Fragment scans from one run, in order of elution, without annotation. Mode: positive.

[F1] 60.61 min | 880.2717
strong (>30%): 237.077
medium (5-30%): 238.078 239.074
weak (<5%): 311.096 163.059 223.062 184.072 312.097

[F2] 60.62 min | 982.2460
strong (>30%): 445.064 370.983 355.018 280.996 340.879 429.137 519.195
medium (5-30%): 266.905 324.958 503.089 250.886 297.004 249.015 964.112

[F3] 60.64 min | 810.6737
strong (>30%): 184.072
medium (5-30%): 264.267 146.981 627.528 605.547
weak (<5%): 124.999

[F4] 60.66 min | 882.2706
strong (>30%): 237.077 239.074 238.078
medium (5-30%): 240.075 184.072 163.059 223.062
weak (<5%): 311.095 313.092 241.072 312.098 225.056

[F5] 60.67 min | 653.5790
strong (>30%): 635.562 311.213 356.293 355.282 548.553 339.260 408.323 380.362 293.208 371.304 576.547 385.243 379.271
medium (5-30%): 297.246

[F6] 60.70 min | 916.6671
strong (>30%): 183.999 731.620 552.346 604.455 857.728
medium (5-30%): 898.786 573.674 586.497 630.284 526.415 789.741 859.748 897.995 613.599

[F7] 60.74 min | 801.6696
strong (>30%): 184.004
medium (5-30%): 783.667 184.987
weak (<5%): 185.969 660.585 742.648

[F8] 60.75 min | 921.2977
strong (>30%): 736.640 861.737
medium (5-30%): 742.974 275.193 863.545 862.853 902.650 834.602 735.796 740.708 338.684 879.572 751.636 341.067

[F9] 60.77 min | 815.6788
strong (>30%): 184.004
medium (5-30%): 185.005 797.706
weak (<5%): 186.124 796.672

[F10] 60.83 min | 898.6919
strong (>30%): 840.643 713.694 839.626
medium (5-30%): 880.644 184.072 838.908 599.575 898.702 712.996 714.460 881.790 757.491
weak (<5%): 600.474 775.805

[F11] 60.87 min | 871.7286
strong (>30%): 686.692 813.622
medium (5-30%): 812.650 853.924 184.016 829.630 731.785 854.682 685.764
weak (<5%): 687.621 811.648 504.398 505.377 688.586

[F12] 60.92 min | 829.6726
strong (>30%): 183.973
medium (5-30%): 811.648 770.658 465.294 786.605
weak (<5%): 184.788 705.661 646.685 688.475

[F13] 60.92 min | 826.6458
strong (>30%): 183.995 685.573
medium (5-30%): 185.005 767.612 808.764 684.642 796.791
weak (<5%): 683.718 186.042 631.689 766.676

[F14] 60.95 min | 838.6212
strong (>30%): 779.578 183.974
medium (5-30%): 778.678 653.573
weak (<5%): 655.676 780.530 697.575 654.617

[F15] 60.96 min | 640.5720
strong (>30%): 623.506 605.527 340.208 341.211 339.243
medium (5-30%): 622.550 604.697
weak (<5%): 313.322 262.214 314.320 606.500 284.177 603.564 315.206

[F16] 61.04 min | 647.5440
strong (>30%): 629.540 288.177 342.281 287.204 343.272 289.181 341.246
medium (5-30%): 362.222 270.173 363.209 269.190 271.181 203.104 204.123

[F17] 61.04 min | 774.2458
strong (>30%): 184.072 237.077
medium (5-30%): 238.078
weak (<5%): 185.075 311.097 124.998 186.077

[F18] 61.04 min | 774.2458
strong (>30%): 236.991 183.992 237.961
medium (5-30%): 496.283 311.048 634.670 633.672 354.972 356.040 371.070 756.354 312.103 207.002 184.919

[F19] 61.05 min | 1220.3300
strong (>30%): 1186.415 833.685 919.214 815.705 821.040 911.896
medium (5-30%): 841.694 509.458 1120.994 341.010 609.351 894.072 597.651 498.380

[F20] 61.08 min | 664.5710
strong (>30%): 647.549 342.269 343.274 341.253
medium (5-30%): 629.539 288.223 608.395 362.199 646.621 287.173
weak (<5%): 648.175 363.288 289.179 270.157

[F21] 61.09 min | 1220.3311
strong (>30%): 813.539 812.746 1185.393
medium (5-30%): 918.246 904.592 820.781 631.843 819.861 815.084 1210.995 947.040 1120.037 1080.861 826.439

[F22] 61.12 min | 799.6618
strong (>30%): 183.979
medium (5-30%): 782.631 184.940 659.652
weak (<5%): 741.594

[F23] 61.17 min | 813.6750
strong (>30%): 184.019
medium (5-30%): 796.677 185.008

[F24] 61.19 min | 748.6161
strong (>30%): 183.976 607.540
medium (5-30%): 364.183 426.379 184.947 385.219
weak (<5%): 730.558

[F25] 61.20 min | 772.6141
strong (>30%): 631.645 184.000
medium (5-30%): 754.688 630.841 713.670
weak (<5%): 532.483 729.620 504.326

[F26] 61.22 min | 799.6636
strong (>30%): 184.003
medium (5-30%): 781.607 658.572
weak (<5%): 630.660 185.077

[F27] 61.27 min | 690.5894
strong (>30%): 673.557
medium (5-30%): 655.512 342.270 388.238 341.252 343.254 389.264
weak (<5%): 672.577 387.237 314.269 368.267 369.286

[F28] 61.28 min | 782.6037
strong (>30%): 641.592 390.257
medium (5-30%): 364.250 419.347 393.304 184.022 764.606 723.518
weak (<5%): 421.345 420.324 446.367 422.342 392.262 388.241

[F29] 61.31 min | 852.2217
strong (>30%): 184.072 237.077 239.074 238.078
medium (5-30%): 185.075 240.075 668.589
weak (<5%): 241.072 124.999 669.597 311.092 357.058 477.995 838.905

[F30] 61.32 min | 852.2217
strong (>30%): 236.992 792.576 238.971 710.610 711.618 238.008 793.565 183.971
medium (5-30%): 240.016 356.982 373.062 447.014 311.999 313.059

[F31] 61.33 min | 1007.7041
strong (>30%): 824.633 989.758
medium (5-30%): 626.497 752.819 847.811 810.745 314.161 654.571 551.628 704.620 354.262 859.718 905.897 830.684

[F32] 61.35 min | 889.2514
strong (>30%): 184.072 146.981 706.577
medium (5-30%): 705.575 683.588 185.075 830.572
weak (<5%): 702.386 104.908 250.179 115.151 591.851 129.065 542.209

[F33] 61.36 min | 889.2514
strong (>30%): 829.580 830.608
medium (5-30%): 705.588 706.595
weak (<5%): 184.079 831.602

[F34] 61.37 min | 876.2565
strong (>30%): 735.593 736.670
medium (5-30%): 734.645 183.986 800.327 818.639 859.755 858.861
weak (<5%): 817.554 694.636 237.152 737.606 316.199 668.294

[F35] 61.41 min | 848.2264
strong (>30%): 237.000
medium (5-30%): 311.022 707.605 445.081 371.020 355.023 206.993 428.991 385.127 340.938 459.148 533.133
weak (<5%): 503.088 266.926

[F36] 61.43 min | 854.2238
strong (>30%): 184.072 239.074 237.077 238.078
medium (5-30%): 240.075 241.071 185.075
weak (<5%): 311.098 312.091 313.091 186.076 125.000 145.078 380.806

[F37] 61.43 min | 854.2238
strong (>30%): 239.020 236.978 794.613 237.962 239.995 184.048
medium (5-30%): 240.959 795.523 374.093 448.098 315.073 208.973 313.105 793.949

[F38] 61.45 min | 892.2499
strong (>30%): 184.040 707.744
medium (5-30%): 832.578 185.056 815.231
weak (<5%): 186.150 833.329 262.193 843.333 208.079 489.154 725.710 810.926 873.747

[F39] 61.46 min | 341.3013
strong (>30%): 285.191 267.155 97.078
medium (5-30%): 95.040 109.060 111.019 81.044 123.020 83.087 249.284 137.086 151.099 323.276 165.177

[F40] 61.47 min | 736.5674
strong (>30%): 184.072
medium (5-30%): 185.075 186.076 264.267
weak (<5%): 124.999 426.317

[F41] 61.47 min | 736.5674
strong (>30%): 183.998
medium (5-30%): 612.616 184.968 185.983 264.242 706.776 426.233
weak (<5%): 660.706 678.669 426.902 707.597 552.553 551.540

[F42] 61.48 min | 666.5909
strong (>30%): 649.544 631.509
medium (5-30%): 648.614 366.261 367.263 340.315 368.357 341.292 610.400 339.282 666.583 369.257
weak (<5%): 338.191 365.316

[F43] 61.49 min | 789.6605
strong (>30%): 184.072
medium (5-30%): 185.075 186.076
weak (<5%): 124.999

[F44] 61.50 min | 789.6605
strong (>30%): 184.005 605.598 184.999
medium (5-30%): 186.098 772.633 649.693
weak (<5%): 773.415

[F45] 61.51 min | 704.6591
strong (>30%): 184.013 647.591
medium (5-30%): 688.535 629.703 687.671 628.931 392.358 410.383
weak (<5%): 670.525 184.981 408.316 407.258 564.564 490.484

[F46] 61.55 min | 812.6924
strong (>30%): 183.987 650.758
medium (5-30%): 795.687
weak (<5%): 794.847 753.777 651.631 627.506

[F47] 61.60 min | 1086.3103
strong (>30%): 1038.242 355.029 356.024 429.129 1052.343 430.133
medium (5-30%): 281.107 503.086 371.078 445.141 504.137 341.098 1037.396 282.066

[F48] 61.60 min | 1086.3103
strong (>30%): 1037.130 355.039 429.070 503.091
medium (5-30%): 1051.217 281.059 577.208 445.077 341.022 371.102 1035.848 266.925
weak (<5%): 324.982 799.102

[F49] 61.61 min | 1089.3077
strong (>30%): 1040.274 357.103 355.069 1054.300
medium (5-30%): 429.136 356.082 504.241 505.145 431.122 429.984 342.061 506.130 503.144 1039.428

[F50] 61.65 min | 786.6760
strong (>30%): 624.669 184.022
medium (5-30%): 769.628 625.285
weak (<5%): 768.625 727.713

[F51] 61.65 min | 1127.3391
strong (>30%): 498.395
medium (5-30%): 1067.043 1108.931 469.191 493.588 942.850 1094.786 495.408 546.043 921.894 793.639 686.780 886.576 956.620

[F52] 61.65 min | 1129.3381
strong (>30%): 499.280 498.402 806.378 819.771
medium (5-30%): 1111.757 392.443 491.013 355.181 653.615 605.659 320.231 736.637 727.205 743.668

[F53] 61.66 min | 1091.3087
strong (>30%): 1042.300 357.170 431.087
medium (5-30%): 355.097 1056.273 505.340 1041.375 506.092 356.089 280.996 432.165 430.206 503.206 504.151

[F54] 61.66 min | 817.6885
strong (>30%): 184.072 185.075
medium (5-30%): 186.076 187.080
weak (<5%): 124.999

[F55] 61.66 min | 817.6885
strong (>30%): 184.044 185.034 186.028 799.697
medium (5-30%): 186.996 676.607 632.680 758.596
weak (<5%): 774.507 800.916 756.485 796.047

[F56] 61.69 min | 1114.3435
strong (>30%): 355.042 281.086 429.114 356.011 503.126 1038.369 1052.229
medium (5-30%): 445.237 342.003 1097.376 1037.408 446.103 504.142 371.995

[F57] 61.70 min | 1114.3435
strong (>30%): 355.015 429.043 503.060 1037.230 341.003 1051.348 281.023
medium (5-30%): 371.168 266.914 445.033 1096.856 1012.500 1096.217 577.080

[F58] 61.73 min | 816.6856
strong (>30%): 184.072
medium (5-30%): 185.076 186.076
weak (<5%): 124.999

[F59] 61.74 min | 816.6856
strong (>30%): 183.992 184.992
medium (5-30%): 798.675 185.980
weak (<5%): 187.009 675.540

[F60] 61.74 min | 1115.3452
strong (>30%): 1058.810 623.665 354.947 495.352 356.075 1040.146 1054.363
medium (5-30%): 356.959 503.196 830.509 429.073 432.086 281.243 467.307

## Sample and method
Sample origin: Mus musculus
Material: lung
Method: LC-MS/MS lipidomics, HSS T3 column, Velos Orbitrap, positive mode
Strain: C57BL/6J
Title: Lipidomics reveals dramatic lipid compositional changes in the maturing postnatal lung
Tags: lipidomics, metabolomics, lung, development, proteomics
